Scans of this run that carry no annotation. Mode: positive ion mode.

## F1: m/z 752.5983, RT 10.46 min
idx,MZ,Relative intensity
1,113.1280,6
2,123.1105,5
3,148.1193,7
4,151.1035,9
5,177.1108,6
6,186.0616,6
7,199.1783,6
8,201.1601,6
9,225.1739,6
10,227.1966,100
11,228.1987,11
12,255.2292,7
13,281.1977,5
14,285.1782,7
15,309.2756,10
16,310.2853,10
17,311.2899,16
18,312.2907,14
19,355.2787,6
20,367.2113,6
21,397.3587,8
22,412.3579,7
23,456.3671,5
24,749.5206,6
25,749.5973,9
26,750.4936,5
27,750.5409,6
28,752.6056,82

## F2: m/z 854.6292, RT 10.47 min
idx,MZ,Relative intensity
1,87.0411,13
2,99.0944,11
3,115.0708,29
4,117.0857,25
5,133.0992,13
6,157.1166,23
7,159.1331,13
8,175.1293,12
9,197.1186,11
10,200.1225,10
11,203.1216,16
12,226.9485,14
13,229.1312,11
14,233.1729,23
15,251.1820,16
16,270.7110,19
17,319.2177,15
18,329.7480,15
19,342.7654,11
20,348.2594,11
21,425.3034,10
22,465.3535,12
23,475.2871,11
24,493.3391,10
25,521.3842,13
26,852.6475,16
27,852.7023,65
28,854.6280,100

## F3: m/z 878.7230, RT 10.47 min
idx,MZ,Relative intensity
1,115.0722,12
2,116.0708,6
3,117.0880,8
4,125.1272,7
5,133.0782,9
6,177.1333,6
7,203.1789,6
8,226.9523,8
9,234.1940,6
10,271.2598,7
11,307.2583,9
12,309.2739,100
13,310.2806,12
14,311.2811,14
15,337.0970,8
16,354.3028,9
17,424.8232,6
18,495.3378,7
19,679.4606,6
20,737.5040,6
21,874.1009,35
22,874.6021,88
23,875.1066,80
24,875.6074,40
25,876.1056,12
26,876.5836,7
27,876.6723,7
28,878.7275,14

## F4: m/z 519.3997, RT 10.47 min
idx,MZ,Relative intensity
1,123.0738,5
2,135.1103,6
3,143.0991,6
4,147.1088,7
5,173.0545,6
6,173.1274,5
7,175.1013,6
8,209.1041,4
9,217.1207,8
10,233.1132,12
11,235.1267,100
12,236.0952,5
13,236.1312,18
14,255.0364,5
15,256.2419,7
16,261.1461,6
17,289.1717,5
18,290.2396,7
19,335.2334,8
20,381.2993,5
21,451.2314,7
22,517.2112,5
23,517.3912,6
24,519.3951,18

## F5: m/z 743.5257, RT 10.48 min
idx,MZ,Relative intensity
1,99.0723,9
2,115.0702,30
3,117.0833,16
4,157.1204,25
5,175.1285,41
6,215.1381,14
7,216.1617,11
8,233.1690,23
9,234.1758,11
10,273.1871,9
11,291.2175,19
12,309.2743,100
13,310.2805,17
14,323.1133,10
15,331.2258,17
16,338.1035,10
17,365.1312,20
18,389.2469,22
19,397.3817,12
20,425.3098,11
21,447.2874,27
22,487.3306,16
23,496.3272,17
24,505.3352,23
25,563.3708,13
26,571.9141,11
27,737.4973,12
28,741.5705,68

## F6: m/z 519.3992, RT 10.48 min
idx,MZ,Relative intensity
1,90.9739,5
2,132.9640,4
3,156.9870,4
4,159.1110,4
5,180.9822,4
6,207.0964,4
7,208.0928,4
8,233.1086,11
9,235.0957,4
10,235.1273,100
11,235.1705,6
12,236.1279,8
13,237.1368,3
14,249.1378,3
15,267.1279,4
16,347.2653,4
17,353.3426,3
18,517.2949,5
19,517.3787,6
20,519.4039,16

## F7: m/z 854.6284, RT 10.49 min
idx,MZ,Relative intensity
1,87.0413,11
2,115.0744,11
3,117.0849,12
4,151.0950,8
5,157.1176,34
6,175.1273,18
7,176.1353,20
8,200.1160,8
9,207.1046,9
10,233.1700,24
11,262.1900,8
12,283.2588,36
13,284.2614,9
14,291.2157,13
15,319.2038,12
16,337.0986,9
17,392.2114,12
18,407.2918,10
19,417.2441,12
20,475.2827,10
21,505.3571,11
22,737.4989,16
23,738.5052,8
24,783.5753,8
25,851.5676,12
26,851.6235,11
27,852.7172,14
28,854.6295,100

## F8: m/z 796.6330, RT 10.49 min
idx,MZ,Relative intensity
1,98.0566,6
2,113.0578,6
3,117.0871,9
4,176.1555,6
5,213.1583,6
6,233.1702,7
7,297.1900,5
8,310.2802,10
9,310.8871,8
10,311.2896,10
11,317.2084,6
12,325.2733,6
13,330.3062,6
14,331.2020,7
15,337.0969,8
16,349.2441,5
17,371.2406,5
18,409.2678,6
19,455.2654,5
20,485.3532,6
21,505.3258,12
22,563.3867,6
23,621.4227,7
24,661.4247,7
25,679.4413,8
26,792.5571,6
27,793.6174,10
28,796.6346,100

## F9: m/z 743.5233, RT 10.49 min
idx,MZ,Relative intensity
1,108.0806,12
2,115.0697,15
3,117.0872,32
4,157.1156,14
5,175.1302,33
6,186.1213,16
7,233.1716,15
8,244.1633,25
9,282.7108,10
10,283.1578,10
11,291.2142,18
12,309.2760,100
13,310.2839,14
14,331.2202,16
15,337.1002,12
16,367.2696,14
17,389.2323,11
18,397.3775,26
19,447.2851,14
20,505.3375,17
21,563.3759,21
22,579.9008,12
23,582.3846,10
24,619.4074,14
25,679.4538,20
26,737.5002,18
27,740.5756,12
28,741.5847,85

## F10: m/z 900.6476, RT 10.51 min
idx,MZ,Relative intensity
1,101.0899,45
2,115.0706,69
3,117.0855,83
4,157.1184,42
5,159.1348,32
6,175.1310,89
7,233.1723,64
8,235.1598,37
9,251.1801,30
10,271.2020,33
11,273.1891,51
12,291.2176,50
13,299.7262,42
14,302.2150,31
15,309.2368,28
16,367.2655,33
17,465.3372,29
18,505.3418,52
19,559.5107,28
20,621.4064,46
21,737.5031,31
22,896.7262,38
23,897.6706,80
24,897.7561,29
25,898.1616,92
26,898.6603,82
27,898.7349,35
28,900.6416,100

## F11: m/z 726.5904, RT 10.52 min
idx,MZ,Relative intensity
1,137.0905,6
2,166.1223,4
3,183.0963,4
4,199.1674,9
5,207.1294,5
6,227.1981,7
7,234.0737,4
8,261.1026,4
9,262.2256,5
10,277.1213,4
11,283.2586,8
12,284.2655,6
13,285.1781,4
14,285.2692,6
15,295.2034,4
16,317.2054,3
17,377.2872,4
18,387.2616,8
19,403.2416,4
20,441.3202,4
21,488.3581,4
22,564.3931,3
23,658.4370,6
24,659.4592,6
25,661.4351,4
26,665.5696,4
27,723.5672,8
28,726.5916,100

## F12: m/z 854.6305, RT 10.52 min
idx,MZ,Relative intensity
1,87.0385,14
2,115.0725,24
3,117.0857,10
4,151.1600,9
5,157.1082,9
6,158.1213,12
7,173.1216,10
8,175.1319,25
9,203.1270,12
10,206.1369,13
11,224.1722,10
12,227.2322,9
13,229.1395,15
14,233.1675,24
15,262.1702,9
16,279.1765,9
17,283.2613,43
18,301.2150,10
19,349.2538,15
20,448.2869,13
21,457.2711,9
22,475.2834,14
23,649.4138,10
24,737.5021,10
25,851.6149,11
26,852.6324,14
27,852.7266,10
28,854.6356,100

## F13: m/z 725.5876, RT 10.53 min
idx,MZ,Relative intensity
1,115.0728,6
2,125.0896,2
3,135.0990,2
4,139.1126,2
5,199.1482,2
6,199.1657,2
7,207.1283,3
8,208.1395,2
9,222.1358,2
10,269.2224,2
11,283.2609,8
12,284.2634,15
13,285.2670,4
14,326.2138,2
15,354.2514,2
16,383.2195,2
17,397.2895,2
18,542.1843,2
19,585.3652,2
20,609.3995,2
21,659.4629,2
22,679.4677,2
23,700.0157,2
24,721.5713,2
25,722.5522,3
26,723.4592,2
27,723.5631,5
28,725.5891,100

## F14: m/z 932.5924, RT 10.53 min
idx,MZ,Relative intensity
1,117.0845,8
2,173.1154,6
3,175.1392,6
4,368.0547,6
5,393.0038,6
6,395.0211,78
7,396.0272,22
8,411.0108,6
9,413.0344,100
10,414.0393,27
11,431.0559,8
12,451.0826,17
13,467.0814,8
14,469.0979,87
15,470.1018,23
16,523.1393,7
17,525.1573,81
18,526.1638,25
19,581.2234,33
20,582.2243,17
21,587.5631,6
22,607.2712,6
23,655.2945,24
24,656.3115,10
25,711.3547,27
26,712.3649,10
27,841.4945,19
28,842.4983,10

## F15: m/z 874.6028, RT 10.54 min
idx,MZ,Relative intensity
1,117.0866,36
2,157.1187,19
3,175.1290,57
4,186.1195,38
5,215.1460,43
6,233.1751,30
7,244.1623,18
8,273.1815,20
9,302.2053,24
10,302.7079,20
11,331.7216,19
12,447.3004,23
13,505.3329,28
14,561.4313,20
15,562.4043,19
16,564.3708,19
17,621.4214,51
18,679.4474,30
19,708.6630,17
20,735.4855,19
21,737.5182,19
22,795.5410,17
23,853.5750,18
24,871.1204,73
25,871.6301,97
26,872.1235,84
27,872.5815,48
28,874.5997,100

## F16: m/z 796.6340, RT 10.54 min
idx,MZ,Relative intensity
1,97.0612,7
2,117.0836,13
3,157.1147,7
4,171.1113,7
5,175.1275,13
6,227.1793,7
7,233.1751,12
8,265.1086,8
9,292.2766,7
10,297.2403,8
11,311.2943,15
12,331.2373,7
13,366.1384,8
14,367.2705,9
15,373.1570,8
16,447.2884,8
17,484.2701,7
18,485.3517,12
19,561.3508,7
20,617.4375,9
21,637.4910,7
22,659.4507,7
23,737.4945,11
24,793.5681,14
25,793.6349,7
26,794.4906,10
27,795.0041,8
28,796.6383,100

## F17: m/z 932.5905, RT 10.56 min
idx,MZ,Relative intensity
1,113.0535,9
2,117.0859,11
3,159.1338,13
4,217.2051,9
5,233.1650,12
6,293.1304,12
7,395.0204,82
8,396.0281,9
9,411.0333,11
10,413.0351,100
11,414.0370,16
12,451.0856,10
13,467.0793,11
14,469.0975,80
15,469.1469,9
16,525.1543,73
17,581.2166,20
18,599.2300,16
19,655.2909,25
20,663.3281,11
21,712.3625,12
22,841.4927,32
23,842.4874,11
24,903.1172,13
25,903.6361,10
26,928.6882,10
27,929.6705,14
28,930.6918,24

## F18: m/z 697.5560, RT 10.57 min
idx,MZ,Relative intensity
1,107.0792,7
2,133.0806,6
3,152.1092,6
4,179.0642,6
5,185.1247,6
6,198.0153,6
7,227.1254,7
8,297.2092,7
9,309.2787,6
10,310.1303,7
11,327.2289,7
12,328.2208,10
13,341.2078,7
14,387.2477,40
15,388.2489,17
16,411.2740,6
17,416.2826,8
18,417.2319,6
19,479.3642,6
20,527.4146,7
21,531.3870,7
22,560.3784,9
23,629.4604,10
24,630.4567,9
25,695.4948,7
26,695.5491,31
27,695.6489,6
28,697.5557,100

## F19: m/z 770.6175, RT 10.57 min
idx,MZ,Relative intensity
1,117.0875,9
2,157.1186,9
3,184.0691,12
4,195.0013,9
5,212.1301,8
6,223.2073,11
7,226.9431,9
8,279.2068,9
9,280.2598,9
10,283.2649,14
11,284.2565,12
12,287.2603,10
13,306.2034,10
14,309.1830,9
15,323.2248,8
16,351.2098,11
17,381.2971,10
18,387.2381,9
19,481.3199,9
20,528.3831,9
21,578.3955,10
22,597.4348,8
23,745.2032,8
24,767.5479,18
25,767.5836,17
26,768.5942,10
27,768.6602,10
28,770.6206,100

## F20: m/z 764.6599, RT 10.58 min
idx,MZ,Relative intensity
1,89.0573,2
2,109.0977,2
3,133.0802,6
4,177.1078,2
5,183.2080,2
6,184.0690,4
7,191.1415,1
8,207.1315,1
9,226.9488,1
10,228.8121,2
11,283.2608,100
12,284.2629,23
13,307.2829,2
14,327.1829,2
15,327.2857,2
16,331.2603,1
17,337.1065,1
18,373.1931,1
19,421.3622,1
20,445.2911,1
21,479.4771,1
22,487.3674,2
23,629.4338,2
24,710.5190,1
25,761.5735,3
26,762.4846,2
27,762.5895,2
28,764.6597,13

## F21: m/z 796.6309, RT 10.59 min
idx,MZ,Relative intensity
1,89.0545,13
2,115.0712,14
3,117.0867,33
4,121.0620,10
5,159.1065,12
6,162.1037,10
7,175.1324,36
8,184.0770,20
9,186.1237,10
10,212.0330,13
11,225.1100,15
12,229.1900,17
13,233.1761,37
14,291.2213,10
15,309.2855,11
16,311.2991,21
17,349.2466,14
18,405.2855,10
19,407.3014,11
20,505.3359,20
21,513.3057,14
22,609.9242,12
23,637.4545,10
24,657.4570,12
25,679.4653,17
26,750.8315,10
27,794.5931,36
28,796.6328,100

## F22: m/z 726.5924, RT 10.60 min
idx,MZ,Relative intensity
1,132.0860,3
2,135.0779,3
3,163.2003,3
4,181.1190,3
5,207.0970,3
6,207.1328,3
7,227.1950,3
8,251.1213,4
9,252.9752,3
10,267.1538,6
11,284.2644,3
12,285.2455,3
13,285.2679,4
14,337.1006,4
15,351.2150,3
16,366.1440,3
17,399.3143,3
18,446.3141,3
19,469.2858,4
20,513.3942,3
21,621.4244,4
22,659.4470,3
23,706.6299,3
24,723.5021,5
25,723.5587,7
26,724.5526,5
27,724.6199,3
28,726.5914,100

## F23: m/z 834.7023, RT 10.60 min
idx,MZ,Relative intensity
1,117.0905,4
2,133.0827,11
3,141.1232,4
4,149.1331,5
5,151.1150,5
6,175.0297,4
7,193.1155,5
8,195.1314,5
9,203.1769,6
10,211.1618,9
11,229.1997,4
12,233.1817,8
13,278.2176,4
14,291.2641,5
15,305.2452,4
16,309.2767,100
17,310.2783,32
18,311.2812,7
19,315.2919,4
20,351.2188,4
21,501.3929,5
22,634.5715,7
23,635.5739,4
24,637.4010,4
25,653.5913,4
26,769.5709,4
27,831.5841,4
28,834.7042,29

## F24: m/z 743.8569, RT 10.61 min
idx,MZ,Relative intensity
1,115.0725,13
2,117.0860,24
3,137.1030,9
4,157.1158,12
5,175.1278,22
6,184.0707,8
7,186.1182,14
8,215.1504,11
9,233.1703,28
10,244.1613,13
11,273.1876,8
12,291.2153,20
13,309.2276,7
14,309.2752,100
15,310.2764,12
16,338.1023,7
17,349.2574,8
18,389.2464,7
19,397.3792,11
20,447.3019,8
21,467.3028,13
22,505.3305,9
23,563.3796,29
24,582.5328,8
25,621.4086,10
26,679.4739,13
27,737.5055,8
28,741.5717,21

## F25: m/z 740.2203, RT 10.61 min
idx,MZ,Relative intensity
1,99.0759,10
2,117.0863,51
3,118.0905,14
4,157.1149,21
5,175.1286,88
6,186.1166,12
7,215.1546,23
8,233.1716,100
9,244.1628,28
10,273.1838,10
11,291.2122,18
12,331.2239,12
13,371.2386,12
14,389.2508,18
15,397.3839,13
16,407.2969,12
17,409.2642,19
18,425.3009,22
19,427.2893,10
20,447.2915,26
21,500.3557,10
22,505.3416,23
23,563.3743,15
24,583.3946,12
25,679.4745,22
26,680.4704,13
27,737.5053,28
28,738.5361,13

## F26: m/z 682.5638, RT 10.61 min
idx,MZ,Relative intensity
1,161.0914,4
2,169.0483,6
3,177.1202,6
4,181.1638,3
5,195.1323,4
6,199.1657,12
7,211.1446,3
8,243.0961,6
9,255.0860,4
10,301.2534,3
11,337.1019,49
12,338.1021,11
13,343.2196,4
14,365.1344,100
15,366.1382,42
16,367.1411,4
17,369.2325,3
18,397.2669,4
19,399.2207,5
20,401.2269,5
21,402.2348,4
22,412.3439,4
23,493.3984,4
24,593.4801,4
25,679.4096,3
26,679.5110,8
27,680.5040,4
28,682.5688,79

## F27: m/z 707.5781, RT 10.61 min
idx,MZ,Relative intensity
1,90.9835,4
2,131.0661,4
3,152.0712,4
4,158.0361,4
5,163.1127,4
6,227.1962,5
7,265.1553,4
8,280.2630,3
9,292.2034,4
10,309.2747,4
11,310.2809,6
12,311.1791,4
13,311.2932,27
14,312.3004,11
15,337.1039,3
16,338.1005,4
17,339.2123,4
18,365.1371,100
19,366.1367,29
20,395.2752,3
21,427.2280,4
22,566.3658,5
23,591.3567,4
24,641.4570,5
25,704.5358,3
26,705.4922,7
27,705.5281,8
28,707.5783,71

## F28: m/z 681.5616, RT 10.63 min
idx,MZ,Relative intensity
1,147.1175,2
2,161.1370,3
3,199.1654,6
4,243.0973,4
5,267.1243,3
6,283.2613,7
7,285.2643,5
8,287.0812,2
9,297.2808,3
10,337.1025,41
11,338.1065,18
12,339.1086,2
13,361.2352,3
14,365.1328,95
15,366.1349,16
16,367.1384,3
17,369.2360,3
18,397.2668,2
19,401.2280,4
20,409.2620,3
21,445.2200,3
22,521.3853,2
23,678.5299,3
24,678.6052,2
25,679.4825,4
26,679.5370,3
27,679.5834,2
28,681.5618,100

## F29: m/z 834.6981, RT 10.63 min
idx,MZ,Relative intensity
1,89.0533,2
2,113.1271,3
3,133.0813,5
4,177.1102,4
5,183.2023,3
6,227.2369,3
7,233.0970,3
8,247.2220,3
9,266.2232,2
10,271.1950,3
11,273.2546,2
12,277.2070,5
13,291.2339,2
14,309.2762,100
15,310.2781,23
16,316.2797,3
17,353.3048,3
18,356.3495,4
19,577.4966,2
20,634.5641,4
21,653.5921,5
22,699.5215,2
23,809.5502,3
24,831.5897,3
25,832.5460,3
26,832.5979,5
27,832.6720,4
28,834.6967,14

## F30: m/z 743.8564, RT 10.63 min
idx,MZ,Relative intensity
1,115.0714,17
2,117.0849,34
3,157.1178,33
4,166.1224,8
5,175.1323,36
6,231.1497,10
7,233.1731,43
8,291.2110,18
9,309.2760,100
10,310.2805,10
11,337.1011,11
12,360.2447,12
13,389.2453,14
14,390.2581,9
15,429.2802,9
16,438.2899,9
17,447.2922,25
18,496.3202,12
19,505.3309,16
20,547.4232,11
21,563.3680,20
22,612.4106,9
23,621.4150,31
24,679.4600,14
25,680.4592,9
26,737.5005,21
27,740.5754,10
28,741.5840,31

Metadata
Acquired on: maXis
Study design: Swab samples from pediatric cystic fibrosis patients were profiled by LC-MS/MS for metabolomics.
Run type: blank
Method: maXis LC-MS/MS
Study: Pediatric CF samples
